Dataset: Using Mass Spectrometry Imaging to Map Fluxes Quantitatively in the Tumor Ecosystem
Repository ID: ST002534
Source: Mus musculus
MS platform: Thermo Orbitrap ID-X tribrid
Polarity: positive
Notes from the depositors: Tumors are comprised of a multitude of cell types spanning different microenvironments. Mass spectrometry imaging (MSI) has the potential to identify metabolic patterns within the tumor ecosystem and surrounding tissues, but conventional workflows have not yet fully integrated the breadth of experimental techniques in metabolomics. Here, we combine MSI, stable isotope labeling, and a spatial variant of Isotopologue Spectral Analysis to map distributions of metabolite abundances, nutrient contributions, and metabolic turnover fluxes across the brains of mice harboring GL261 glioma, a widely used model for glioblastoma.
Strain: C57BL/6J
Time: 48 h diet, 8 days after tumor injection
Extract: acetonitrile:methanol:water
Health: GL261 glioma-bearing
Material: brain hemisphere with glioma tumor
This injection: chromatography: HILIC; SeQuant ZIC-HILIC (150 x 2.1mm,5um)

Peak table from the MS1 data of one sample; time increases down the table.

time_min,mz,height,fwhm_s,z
5.23,311.098,2.2e4,9,1
5.23,189.123,2.1e4,6,-
5.23,292.126,1.5e4,9,-
5.23,133.061,1.4e4,9,-
5.23,126.103,1.2e4,8,-
5.23,86.060,1.2e4,13,-
5.23,134.081,1.2e4,8,-
5.23,153.058,1.2e4,8,-
5.23,284.094,1.0e4,8,-
5.23,148.060,1.0e4,8,-
5.23,237.911,8.1e3,34,-
5.23,130.966,3.5e3,27,-
5.23,138.055,3.4e3,13,-
5.26,229.155,2.5e4,11,-
5.26,93.045,9.0e3,19,-
5.30,265.139,2.9e4,11,-
5.33,118.065,7.6e4,9,-
5.33,191.130,6.5e4,9,-
5.33,189.123,6.0e4,7,-
5.33,264.135,3.2e4,13,-
5.33,266.142,3.1e4,9,-
5.33,162.090,2.3e4,15,-
5.33,103.955,1.9e4,17,-
5.39,103.038,4.5e4,9,-
5.39,247.165,3.6e4,15,-
5.39,162.731,2.3e4,13,-
5.39,161.495,1.7e4,13,-
5.39,89.060,1.2e4,43,-
5.42,85.028,5.6e4,11,-
5.42,102.090,4.8e4,13,-
5.42,123.964,4.2e4,26,-
5.42,163.107,4.0e4,9,-
5.42,119.048,2.9e4,13,-
5.42,87.044,1.8e4,20,-
5.42,248.112,1.6e4,9,-
5.42,127.071,1.5e4,22,-
5.42,104.036,1.2e4,22,-
5.45,351.124,7.1e4,13,-
5.45,313.123,7.0e4,13,-
5.45,91.053,6.3e4,13,-
